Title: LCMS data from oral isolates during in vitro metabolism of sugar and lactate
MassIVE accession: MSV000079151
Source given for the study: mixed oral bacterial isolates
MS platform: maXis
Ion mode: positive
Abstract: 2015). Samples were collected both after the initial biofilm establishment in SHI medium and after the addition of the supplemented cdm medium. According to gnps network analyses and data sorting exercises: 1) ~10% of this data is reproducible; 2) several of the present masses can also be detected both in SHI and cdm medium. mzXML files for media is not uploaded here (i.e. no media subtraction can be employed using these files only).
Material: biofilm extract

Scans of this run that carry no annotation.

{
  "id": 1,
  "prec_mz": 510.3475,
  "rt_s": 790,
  "MZ": [510.348, 508.579, 508.488, 508.388, 471.109, 372.931, 375.938, 287.158, 507.938, 318.006, 331.190, 508.268, 150.125, 507.264, 136.109, 473.086, 433.338, 353.262, 135.001, 423.419, 441.328, 469.297, 109.102, 467.329, 471.358, 237.117, 507.473, 508.345, 472.290],
  "i": [100, 86, 26, 21, 16, 16, 16, 15, 15, 14, 13, 13, 13, 13, 13, 12, 12, 12, 11, 11, 11, 11, 11, 10, 9, 9, 9, 9, 9]
}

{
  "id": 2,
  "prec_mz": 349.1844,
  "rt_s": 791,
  "MZ": [349.182, 264.269, 282.985, 125.005, 305.167, 333.145, 246.115, 212.157, 166.060, 184.073, 343.261, 226.947],
  "i": [100, 12, 10, 10, 9, 9, 9, 8, 8, 6, 6, 6]
}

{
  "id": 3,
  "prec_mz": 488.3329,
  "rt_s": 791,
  "MZ": [488.330, 486.405, 447.274, 386.824, 449.298, 167.994, 445.308, 486.374, 200.949, 291.868, 485.499, 375.908, 431.393, 217.140, 449.350, 329.255, 365.360, 473.337, 123.117, 354.011, 447.357, 276.203, 446.330, 471.849, 486.489, 421.341, 158.967, 471.784, 216.920, 483.269],
  "i": [100, 47, 19, 19, 18, 17, 16, 16, 15, 14, 14, 13, 13, 13, 13, 13, 13, 12, 12, 12, 12, 12, 12, 12, 12, 11, 11, 10, 10, 10]
}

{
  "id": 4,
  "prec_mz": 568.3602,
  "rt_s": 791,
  "MZ": [568.356, 150.127, 566.564, 430.906, 172.117, 565.559, 362.925, 566.439, 116.055, 525.403, 531.349, 284.292, 158.964, 377.329, 255.234, 139.132, 362.126, 367.236, 294.947, 199.077, 521.461, 565.644, 224.116, 564.424, 182.063, 187.148, 364.923, 527.150, 559.399, 297.093, 493.190, 243.000, 363.931, 461.360, 335.274, 441.211],
  "i": [100, 45, 42, 38, 25, 22, 19, 19, 16, 15, 14, 13, 13, 12, 12, 12, 12, 12, 12, 11, 11, 11, 11, 11, 10, 10, 10, 10, 10, 10, 10, 10, 10, 10, 10, 10]
}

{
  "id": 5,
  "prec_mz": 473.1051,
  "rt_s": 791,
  "MZ": [471.101, 473.105, 200.952, 172.116, 116.055, 471.325, 470.473, 435.327, 390.961, 128.140, 237.187, 145.070, 453.295, 334.250, 281.026, 471.460, 448.355, 269.967, 431.298, 470.390, 430.319, 471.379, 290.282, 435.362, 439.320, 449.337, 275.241, 392.304, 429.407, 432.994, 134.998, 336.926, 270.977, 288.847, 397.148, 457.329],
  "i": [100, 83, 48, 35, 32, 29, 28, 23, 21, 21, 21, 20, 20, 19, 18, 18, 18, 18, 17, 17, 17, 17, 16, 15, 15, 15, 14, 14, 14, 14, 14, 14, 14, 14, 14, 14]
}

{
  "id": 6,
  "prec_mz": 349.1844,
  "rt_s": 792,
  "MZ": [349.182, 264.262, 184.072, 247.237, 159.012, 185.065, 185.147, 222.065, 129.989, 158.957, 347.351, 347.243, 288.945, 335.160, 328.032, 273.148],
  "i": [100, 13, 12, 11, 11, 10, 10, 10, 8, 8, 8, 7, 6, 6, 5, 5]
}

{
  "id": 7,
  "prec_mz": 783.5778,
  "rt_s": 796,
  "MZ": [393.295, 413.264, 394.299, 414.264, 301.141, 184.072, 395.299, 146.982, 415.272, 780.556, 150.126, 281.176, 781.570, 149.003, 385.139, 781.610, 413.190, 158.957, 432.294, 415.187, 645.640, 189.011, 309.129, 393.357, 442.344, 148.984, 726.408, 343.910, 190.135, 173.080, 427.256, 448.241, 302.142, 394.992, 628.779, 633.408],
  "i": [100, 63, 26, 13, 11, 10, 6, 5, 3, 3, 3, 3, 2, 2, 2, 2, 2, 2, 2, 2, 2, 2, 2, 2, 2, 2, 2, 2, 2, 2, 2, 2, 2, 2, 2, 2]
}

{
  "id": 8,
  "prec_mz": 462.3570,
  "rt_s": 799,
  "MZ": [462.351, 150.127, 460.331, 167.999, 197.004, 242.274, 268.139, 172.114, 237.055, 333.221, 166.080, 460.291, 254.242, 270.975, 192.058, 151.130, 135.003, 460.383, 166.019, 200.951, 163.141, 393.293, 382.223, 395.305, 419.374, 291.032, 459.325, 458.465, 460.244, 460.107, 450.713, 425.276],
  "i": [100, 16, 8, 6, 5, 5, 5, 5, 5, 5, 5, 4, 4, 4, 4, 4, 4, 4, 4, 4, 4, 4, 3, 3, 3, 3, 3, 3, 3, 3, 3, 2]
}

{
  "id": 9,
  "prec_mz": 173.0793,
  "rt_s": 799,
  "MZ": [173.078, 159.085, 134.094, 146.078, 135.100, 160.093, 136.106, 125.130],
  "i": [100, 13, 12, 10, 8, 7, 5, 5]
}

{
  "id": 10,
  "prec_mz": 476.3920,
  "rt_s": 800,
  "MZ": [476.388, 270.974, 474.264, 473.349, 474.096, 439.143, 474.400, 350.301, 217.104, 437.307, 184.100, 184.886, 165.145, 409.130, 283.275, 284.280, 312.198, 436.092, 167.987, 473.100, 164.139, 414.266, 459.300, 474.332, 310.309, 466.348, 256.121, 431.321, 134.996, 173.114, 263.269, 460.329, 473.951, 435.381],
  "i": [100, 31, 26, 23, 23, 21, 19, 19, 18, 17, 16, 16, 15, 15, 14, 14, 14, 14, 14, 14, 14, 14, 14, 14, 13, 13, 13, 13, 12, 12, 12, 12, 11, 11]
}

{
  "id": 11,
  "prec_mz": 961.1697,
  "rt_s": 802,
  "MZ": [961.159, 835.676, 226.949, 776.582, 931.640, 958.749, 272.146, 546.925, 958.703, 836.664, 299.150, 146.982, 158.964, 567.846, 545.446, 648.579, 466.533, 494.564, 336.922, 496.372, 467.535, 609.801, 311.007, 479.369, 780.603, 880.581, 420.875, 959.371, 303.185, 466.223, 491.798, 541.442, 300.167, 319.260, 505.413, 540.877],
  "i": [100, 37, 27, 26, 25, 25, 23, 21, 20, 18, 18, 17, 17, 17, 16, 16, 16, 16, 15, 15, 15, 15, 14, 14, 14, 14, 14, 14, 14, 14, 13, 13, 13, 13, 13, 13]
}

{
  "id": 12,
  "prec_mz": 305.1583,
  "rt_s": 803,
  "MZ": [305.156, 303.144, 204.081, 129.987, 232.017, 248.152, 302.880],
  "i": [100, 12, 6, 4, 4, 3, 2]
}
